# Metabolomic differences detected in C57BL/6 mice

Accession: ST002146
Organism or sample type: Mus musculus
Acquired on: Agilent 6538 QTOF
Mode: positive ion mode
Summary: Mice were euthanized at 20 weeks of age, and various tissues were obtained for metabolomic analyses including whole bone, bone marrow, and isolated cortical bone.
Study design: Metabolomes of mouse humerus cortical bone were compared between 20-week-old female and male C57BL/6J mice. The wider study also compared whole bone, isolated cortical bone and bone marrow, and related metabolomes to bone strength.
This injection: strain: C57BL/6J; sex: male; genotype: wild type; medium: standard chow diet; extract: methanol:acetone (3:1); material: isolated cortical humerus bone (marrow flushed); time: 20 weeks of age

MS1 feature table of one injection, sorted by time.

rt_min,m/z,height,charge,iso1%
0.16,101.114,3.0e3,-,-
0.16,274.058,2.4e3,-,-
0.16,719.843,1.4e3,-,-
0.16,332.325,1.3e3,-,-
0.18,162.992,9.3e3,-,-
0.18,498.891,5.8e3,-,-
0.18,164.139,3.1e3,-,-
0.18,151.126,2.8e3,-,-
0.18,315.181,2.5e3,-,-
0.18,437.183,2.2e3,-,-
0.18,216.918,2.1e3,-,-
0.18,298.016,1.8e3,-,-
0.18,213.144,1.5e3,-,-
0.18,118.968,1.3e3,-,-
0.21,362.917,7.8e3,-,-
0.21,226.152,7.1e3,-,-
0.21,305.148,5.2e3,-,-
0.21,120.983,5.0e3,-,-
0.21,167.152,3.5e3,-,-
0.21,111.088,3.0e3,-,-
0.21,139.117,2.9e3,-,-
0.21,291.110,2.4e3,-,-
0.21,152.115,1.4e3,-,-
0.21,241.034,1.4e3,-,-
0.21,282.271,1.4e3,-,-
0.23,231.053,3.8e3,-,-
0.23,906.813,1.8e3,-,-
0.23,366.950,1.5e3,-,-
0.23,200.945,1.5e3,-,-
0.23,254.244,1.3e3,-,-
0.23,447.283,1.3e3,-,-
0.25,131.959,4.2e3,-,-
0.25,702.850,3.7e3,-,-
0.25,188.026,3.2e3,-,-
0.27,108.077,9.4e3,-,-
0.27,566.880,5.2e3,-,-
0.27,130.155,4.2e3,-,-
0.27,107.965,3.9e3,-,-
0.27,770.841,3.2e3,-,-
0.27,320.949,1.7e3,-,-
0.27,158.013,1.6e3,-,-
0.27,583.873,1.5e3,-,-
0.27,373.225,1.4e3,-,-
0.27,149.110,1.3e3,-,-
0.30,217.103,6.1e3,-,-
0.30,298.022,2.7e3,-,-
0.30,431.060,2.0e3,-,-
0.30,141.134,1.8e3,-,-
0.30,120.078,1.7e3,-,-
0.30,241.039,1.5e3,-,-
0.30,205.038,1.5e3,-,-
0.30,974.800,1.4e3,-,-
0.30,242.922,1.4e3,-,-
0.30,365.133,1.3e3,-,-
0.32,121.086,5.3e3,-,-
0.32,311.923,1.4e3,-,-
0.32,447.894,1.3e3,-,-
0.34,138.101,8.2e3,-,-
0.34,134.093,5.5e3,-,-
0.34,175.030,5.4e3,-,-
0.34,243.936,3.1e3,-,-
0.34,268.958,2.8e3,-,-
0.34,252.959,1.7e3,-,-
0.34,651.855,1.3e3,-,-
0.37,162.996,9.0e3,-,-
0.37,148.110,7.8e3,-,-
0.37,217.097,7.3e3,-,-
0.37,198.125,2.6e3,-,-
0.37,268.257,1.3e3,-,-
0.39,270.975,3.7e3,-,-
0.39,106.062,2.9e3,-,-
0.39,329.100,1.7e3,-,-
0.39,317.116,1.4e3,-,-
0.41,298.965,4.4e3,-,-
0.41,270.969,4.2e3,-,-
0.41,305.154,3.8e3,-,-
0.41,107.070,2.8e3,-,-
0.41,312.033,2.7e3,-,-
0.41,128.140,2.5e3,-,-
0.41,126.969,2.2e3,-,-
0.41,191.024,1.7e3,-,-
0.43,176.062,6.8e3,-,-
0.43,146.978,2.1e3,-,-
0.43,163.125,1.5e3,-,-
0.46,231.053,4.2e3,-,-
0.46,190.039,2.6e3,-,-
0.46,269.991,2.2e3,-,-
0.46,104.954,2.0e3,-,-
0.46,227.950,1.6e3,-,-
0.46,284.326,1.5e3,-,-
0.48,214.136,5.9e3,-,-
0.48,702.859,2.3e3,-,-
0.48,355.148,1.9e3,-,-
0.48,363.069,1.4e3,-,-
0.48,369.252,1.4e3,-,-
0.48,455.114,1.3e3,-,-
0.50,118.120,4.4e3,-,-
0.50,204.058,3.0e3,-,-
0.50,288.150,2.1e3,-,-
0.50,349.176,2.0e3,-,-
0.50,355.141,1.8e3,-,-
0.50,389.243,1.5e3,-,-
0.50,267.113,1.4e3,-,-
0.50,296.990,1.2e3,-,-
0.52,184.977,7.2e3,-,-
0.52,245.095,2.3e3,-,-
0.52,274.064,1.7e3,-,-
0.52,109.081,1.6e3,-,-
0.52,323.039,1.4e3,-,-
0.55,289.119,2.3e3,-,-
0.55,331.204,1.5e3,-,-
0.55,165.009,1.5e3,-,-
0.55,340.028,1.3e3,-,-
0.55,427.083,1.3e3,-,-
0.57,319.145,3.2e3,1,18
0.57,291.116,2.9e3,-,-
0.57,213.007,2.0e3,-,-
0.57,379.907,1.2e3,-,-
0.59,362.924,6.2e3,-,-
0.59,233.072,2.4e3,-,-
0.59,158.013,2.2e3,-,-
0.59,702.850,2.2e3,-,-
0.59,227.158,2.1e3,-,-
0.59,367.030,1.5e3,-,-
0.62,274.058,2.3e3,-,-
0.62,262.129,1.4e3,-,-
0.62,198.988,1.4e3,-,-
0.64,212.140,7.8e3,-,-
0.64,160.031,2.7e3,-,-
0.64,198.125,2.3e3,-,-
0.64,215.119,1.8e3,-,-
0.64,437.183,1.6e3,-,-
0.64,172.089,1.3e3,-,-
0.66,298.965,3.3e3,-,-
0.66,189.010,1.6e3,-,-
0.68,161.013,2.7e3,-,-
0.68,203.026,1.7e3,-,-
0.68,366.956,1.2e3,-,-
0.71,198.121,2.1e3,-,-
0.71,213.144,1.5e3,-,-
0.71,276.059,1.3e3,-,-
0.71,106.955,1.2e3,-,-
0.73,295.087,6.9e3,1,22
0.73,315.181,2.0e3,-,-
0.75,261.128,8.1e3,-,-
0.75,132.984,7.0e3,-,-
0.75,113.105,1.7e3,-,-
0.75,259.108,1.6e3,-,-
0.75,174.010,1.6e3,-,-
0.82,192.155,3.2e3,-,-
0.84,710.384,9.4e3,1,44
0.84,576.326,7.5e3,1,47
0.86,365.200,6.6e3,-,-
0.86,721.476,3.6e3,-,-
0.86,680.433,3.1e3,-,-
0.86,716.525,2.2e3,-,-
0.89,333.201,6.9e3,-,-
0.89,319.219,5.0e3,-,-
0.91,667.360,4.7e3,-,-
0.93,623.369,5.0e3,-,-
0.98,442.347,9.7e3,-,-
1.00,166.083,9.5e3,-,-
1.00,111.088,9.5e3,-,-
1.00,416.328,9.4e3,-,-
1.00,789.413,9.3e3,-,-
1.00,502.369,9.3e3,-,-
1.00,702.527,9.3e3,-,-
1.00,274.271,9.0e3,-,-
1.00,813.405,8.5e3,-,-
1.00,484.379,7.7e3,-,-
1.00,397.195,7.5e3,-,-
1.00,699.406,7.5e3,-,-
1.00,524.440,7.2e3,-,-
1.00,214.248,7.0e3,-,-
1.00,398.318,7.0e3,-,-
1.00,105.068,6.9e3,-,-
1.00,277.210,6.9e3,-,-
1.00,440.352,6.9e3,-,-
1.00,196.128,6.0e3,-,-
1.00,700.307,5.2e3,-,-
1.00,421.246,4.5e3,-,-
1.02,734.529,9.6e3,-,-
1.02,113.031,8.9e3,-,-
1.02,110.056,6.9e3,-,-
1.02,536.278,6.8e3,-,-
1.02,301.122,6.2e3,-,-
1.02,200.123,5.4e3,-,-
1.02,661.480,4.6e3,-,-
1.05,852.592,9.1e3,1,47
1.05,811.552,9.0e3,-,-
1.05,340.265,8.6e3,-,-
1.05,743.425,7.6e3,-,-
1.05,778.556,7.5e3,-,-
1.05,305.130,7.1e3,-,-
1.05,142.082,7.1e3,-,-
1.05,860.498,5.6e3,-,-
1.05,705.508,4.0e3,-,-
1.07,168.097,8.4e3,-,-
1.09,588.208,8.4e3,1,47
1.09,474.366,6.9e3,-,-
